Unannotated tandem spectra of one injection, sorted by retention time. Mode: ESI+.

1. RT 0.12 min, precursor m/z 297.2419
59.062|999  95.088|588  121.097|398  126.064|271  127.085|287  143.115|321  149.024|720  150.029|755  154.053|349  155.092|350  168.113|313  183.136|272  195.909|619  196.139|694  210.158|447  214.952|570  236.996|495  238.160|496  243.208|314  251.233|319  255.143|321  255.170|535  255.198|514  279.170|269  279.239|997  280.162|471  280.194|538  281.045|472

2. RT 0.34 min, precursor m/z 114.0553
68.050|119  70.066|999  72.045|44  114.053|762

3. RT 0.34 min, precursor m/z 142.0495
58.065|42  58.075|57  68.052|153  70.068|280  72.046|126  72.071|63  83.075|999  84.068|231  84.079|204  85.040|803  96.078|36  99.054|351  99.094|333  100.043|111  100.060|167  100.068|324  100.916|112  100.925|37  114.059|575

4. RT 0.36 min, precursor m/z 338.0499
97.105|144  112.896|438  114.893|257  136.940|284  138.939|693  139.915|179  139.940|382  141.910|208  165.963|122  205.968|167  236.917|412  237.917|220  238.097|178  238.915|210  239.892|174  239.917|569  254.857|213  256.013|124  256.094|999  261.923|189  277.911|227  278.955|130  280.061|227  296.198|167  302.089|253  303.295|338  321.179|487  321.311|139

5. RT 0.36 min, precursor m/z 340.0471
112.896|45  114.893|26  165.960|24  176.008|96  183.005|148  191.983|27  242.000|70  242.079|999  258.000|61  266.010|28  266.028|35  304.125|23  323.178|33

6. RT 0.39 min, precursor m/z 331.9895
151.950|32  218.941|22  234.013|330  249.987|999  331.987|308

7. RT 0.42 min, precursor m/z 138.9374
55.064|8  56.052|24  69.046|9  79.055|16  91.047|20  94.932|128  95.073|7  96.922|7  97.075|61  97.086|26  109.081|24  122.094|12  138.940|999

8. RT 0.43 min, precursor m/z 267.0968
79.058|11  85.034|14  91.053|32  94.929|30  95.085|23  98.985|20  109.099|8  121.062|74  122.062|9  122.074|17  123.079|23  133.103|13  135.113|12  137.090|9  165.114|10  166.951|32  168.944|33  181.072|31  184.175|24  206.884|15  207.013|11  207.093|15  207.140|22  221.189|15  249.113|12  249.185|146  250.193|20  267.101|999

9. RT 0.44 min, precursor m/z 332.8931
136.940|999  176.873|20  234.916|841  250.991|35  332.893|337

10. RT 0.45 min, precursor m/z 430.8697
114.893|35  136.940|707  160.905|23  180.054|30  181.064|40  222.983|38  234.914|999  235.014|27  249.980|28  250.986|67  251.106|38  257.097|45  267.101|24  273.086|49  274.100|117  332.891|962  333.043|27  333.120|79  333.166|49  349.111|60  349.141|39  357.149|34  371.073|29  371.105|32  371.141|23  414.181|91  414.239|30  430.873|232

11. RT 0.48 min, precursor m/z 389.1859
88.114|6  105.070|106  106.074|68  107.076|17  112.896|7  119.048|6  121.064|16  122.068|15  136.941|18  149.076|7  269.132|7  289.129|9  291.107|11  307.080|7  307.131|8  307.173|19  329.090|5  354.200|6  371.166|16  372.301|6  372.327|18  389.189|999

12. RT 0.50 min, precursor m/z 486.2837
55.057|5  83.088|13  99.093|7  100.113|195  105.070|9  121.062|5  177.111|5  267.120|12  303.205|6  371.231|7  387.181|41  387.203|7  426.134|8  469.331|7  469.347|6  486.284|999

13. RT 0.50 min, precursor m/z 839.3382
425.135|612  453.166|999  839.336|131

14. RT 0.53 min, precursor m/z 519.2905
437.192|999  453.176|31  459.173|27  519.292|499

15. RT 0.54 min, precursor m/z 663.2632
425.136|999  433.238|27  437.192|84  453.166|382  454.173|34  455.173|36  601.015|20  603.029|41

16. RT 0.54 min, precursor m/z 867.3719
451.722|38  453.164|999  454.053|47  454.394|61  454.726|26  454.880|212  867.365|148

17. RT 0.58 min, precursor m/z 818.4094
119.086|104  135.081|29  267.122|23  281.138|57  387.180|279  404.206|173  415.211|999  432.237|498  818.408|260

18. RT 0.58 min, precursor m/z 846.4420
119.086|143  135.081|66  281.138|156  295.118|58  397.201|61  415.210|999  432.236|573  846.436|177

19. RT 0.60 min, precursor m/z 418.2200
91.057|11  108.091|10  117.071|12  119.086|453  120.089|444  121.093|127  122.098|25  135.080|46  136.084|26  137.088|21  203.104|9  283.139|10  369.178|10  383.141|11  383.177|11  383.278|9  400.206|15  401.153|19  401.209|69  401.296|21  418.219|999

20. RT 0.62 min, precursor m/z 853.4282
437.191|666  438.195|999  439.198|707  453.166|37

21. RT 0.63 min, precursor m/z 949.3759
437.193|26  453.166|999  475.148|40  535.166|309  867.371|49  889.344|92  949.369|314

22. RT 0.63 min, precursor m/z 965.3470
453.166|999  491.123|24  551.145|221  867.357|71  867.396|21  905.318|45  965.336|238

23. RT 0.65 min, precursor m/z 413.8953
88.115|293  119.084|999  120.091|32  129.061|232  129.071|33  133.063|561  134.071|338  135.079|453  147.087|142  177.085|117  263.120|253  267.127|716  285.140|99  323.181|210  341.189|594  379.292|228  396.195|388  397.063|233  397.254|388  397.267|175

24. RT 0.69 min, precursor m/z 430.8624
105.070|45  107.087|33  111.046|40  112.048|39  119.085|303  120.089|90  129.052|52  133.064|999  134.068|84  135.080|102  151.077|87  152.077|51  208.952|25  263.120|41  263.132|59  264.129|101  279.121|333  280.124|228  281.138|92  297.134|616  318.920|35  320.918|29  395.191|36  396.188|198  413.183|69  413.203|47  414.197|447  415.207|301

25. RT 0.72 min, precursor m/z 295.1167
57.077|54  105.072|123  107.085|44  109.098|25  119.087|26  121.106|24  123.081|32  133.065|999  133.098|50  139.118|47  145.050|32  151.079|91  161.134|25  162.101|77  165.016|79  165.028|34  204.108|47  207.137|32  221.118|26  222.119|81  249.225|73  253.138|28  259.205|32  277.100|44  277.185|33  277.215|378  278.183|55  295.120|724

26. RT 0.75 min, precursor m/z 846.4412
119.086|104  135.081|40  281.138|111  295.117|30  397.201|33  415.209|999  432.236|360  846.436|134

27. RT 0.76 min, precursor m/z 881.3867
453.166|357  467.182|999  881.382|249

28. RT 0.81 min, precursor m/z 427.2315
59.064|256  133.089|7  230.252|9  279.093|8  283.182|6  284.177|9  307.209|6  392.236|7  410.185|17  410.318|10  427.235|999

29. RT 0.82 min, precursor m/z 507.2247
111.094|42  139.123|23  231.268|24  237.962|21  331.128|143  339.034|37  354.144|50  377.078|25  377.098|34  387.191|82  395.101|173  425.145|106  433.147|47  439.193|27  445.132|38  447.107|40  447.172|72  447.199|48  451.165|999  489.128|30  490.232|65

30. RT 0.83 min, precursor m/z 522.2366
260.994|41  337.023|93  393.087|366  449.149|999  466.178|21  505.213|87  522.238|198

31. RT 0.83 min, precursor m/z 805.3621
390.297|21  391.180|110  421.216|23  437.193|999  805.371|420

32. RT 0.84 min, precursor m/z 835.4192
420.200|37  421.218|999  437.193|587  453.169|39

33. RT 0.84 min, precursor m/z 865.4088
415.213|46  416.215|57  432.235|36  433.171|52  434.184|51  437.192|321  450.204|32  451.152|362  451.209|885  453.166|999  467.186|30  481.183|20

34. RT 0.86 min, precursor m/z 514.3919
83.088|66  89.062|30  100.114|999  118.123|35  119.086|387  133.086|63  135.081|94  177.114|29  281.137|81  371.228|112  413.195|34  415.211|795  454.162|128  456.287|65  497.371|216  514.391|580

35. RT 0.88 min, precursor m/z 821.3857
407.181|614  423.154|22  437.192|999  453.165|461  479.240|23  821.378|531

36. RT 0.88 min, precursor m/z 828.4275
119.087|174  135.081|25  247.132|26  263.127|167  281.139|40  372.309|133  397.200|853  414.226|999  415.210|800  432.237|459  460.267|53  828.428|551

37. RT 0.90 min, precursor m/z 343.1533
77.041|30  105.034|243  163.076|999  227.045|34  283.115|21  287.066|46  308.274|23  343.154|114

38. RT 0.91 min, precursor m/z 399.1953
83.052|35  119.086|131  120.092|22  147.079|25  175.015|38  227.046|83  235.146|40  279.129|23  283.106|38  287.069|187  299.164|47  338.965|80  343.130|999  399.191|869

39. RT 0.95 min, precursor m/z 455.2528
59.064|241  88.112|9  438.339|13  455.251|999

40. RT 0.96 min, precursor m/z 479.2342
119.087|5  419.181|204  421.215|8  434.179|12  435.261|11  462.223|35  462.306|5  479.239|999

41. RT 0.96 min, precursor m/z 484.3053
88.078|17  88.113|397  89.063|10  100.114|20  119.091|8  133.087|16  177.112|15  251.128|17  263.126|14  327.199|56  365.138|9  416.213|16  467.334|12  467.362|30  484.302|999

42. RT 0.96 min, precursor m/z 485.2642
59.065|199  88.082|44  88.114|999  89.117|275  100.112|39  101.111|50  133.067|26  133.083|38  134.093|32  327.199|131  328.201|151  365.141|32  383.142|22  398.206|22  425.150|34  425.172|138  425.225|23  426.209|46  468.360|132

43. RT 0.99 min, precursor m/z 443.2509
59.063|166  88.114|32  119.045|8  119.085|73  120.086|17  136.085|13  145.104|10  147.112|24  157.098|14  159.118|16  233.111|10  263.121|65  264.131|74  275.181|9  296.966|16  320.968|10  323.217|10  323.241|13  339.003|21  361.225|7  365.138|7  383.324|7  397.206|15  398.200|150  426.236|23  426.277|23  426.298|35  443.255|999

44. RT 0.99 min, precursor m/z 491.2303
59.064|175  84.080|6  119.079|14  133.067|5  134.104|8  146.978|11  371.218|8  409.170|22  413.201|18  431.148|23  431.175|14  431.213|27  432.225|27  456.347|14  474.300|14  474.392|45  491.233|999

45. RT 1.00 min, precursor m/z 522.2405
105.071|107  119.050|35  260.991|38  265.107|66  337.022|70  385.165|90  393.085|335  399.142|25  441.221|26  449.148|999  505.220|775  522.244|571

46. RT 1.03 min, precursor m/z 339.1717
59.062|68  98.974|87  114.959|61  127.052|39  128.060|95  129.071|183  145.056|32  147.116|48  158.996|164  175.011|34  195.127|37  209.034|68  219.017|208  227.047|772  256.134|36  256.966|261  278.949|144  279.063|95  281.192|45  283.108|999  293.183|32  303.238|33  304.232|66  321.211|64  321.243|75  322.267|95  322.311|36  339.171|856

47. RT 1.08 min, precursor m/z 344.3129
98.984|84  119.086|22  145.100|28  152.063|29  153.068|22  157.100|82  159.117|36  163.078|34  174.991|103  185.136|26  211.126|28  215.025|100  228.096|37  233.039|49  250.999|60  251.052|33  255.232|137  303.142|38  309.212|63  309.230|27  309.279|49  326.258|23  327.008|205  327.078|999  327.198|164  327.219|26  327.257|27  344.315|261

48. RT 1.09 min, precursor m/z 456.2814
59.065|55  88.114|74  98.100|10  119.088|11  156.138|134  239.143|11  263.124|12  337.202|8  355.205|7  371.161|7  396.242|9  397.204|17  398.247|5  398.321|9  421.277|6  439.254|8  439.320|6  456.285|999

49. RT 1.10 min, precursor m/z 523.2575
105.071|40  109.079|34  184.071|49  185.073|34  338.022|33  386.165|19  389.201|19  393.079|33  394.076|39  394.092|20  437.169|21  437.200|28  442.234|49  443.328|78  449.143|42  449.169|28  450.147|120  450.174|34  460.237|14  463.115|21  463.130|14  463.256|21  474.246|29  505.347|67  506.207|56  506.228|123  506.280|15  523.263|999

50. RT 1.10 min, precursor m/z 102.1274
58.069|93  60.048|724  60.084|172  61.068|21  72.085|28  74.099|61  84.085|35  102.129|999

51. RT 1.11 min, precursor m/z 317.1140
57.075|9  68.056|8  69.072|7  71.091|7  83.088|7  95.084|8  98.101|7  98.972|9  109.103|9  123.115|10  155.145|14  163.153|8  176.151|18  196.915|10  196.949|14  197.048|10  236.238|17  246.227|38  254.252|8  256.963|58  264.241|87  281.246|33  282.250|240  282.282|8  299.263|20  300.164|7  300.260|123  317.115|999

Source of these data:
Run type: pooled QC
Data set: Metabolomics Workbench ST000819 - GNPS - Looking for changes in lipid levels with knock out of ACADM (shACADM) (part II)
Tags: Metabolomics Workbench, ST000819, MS analysis
Accession: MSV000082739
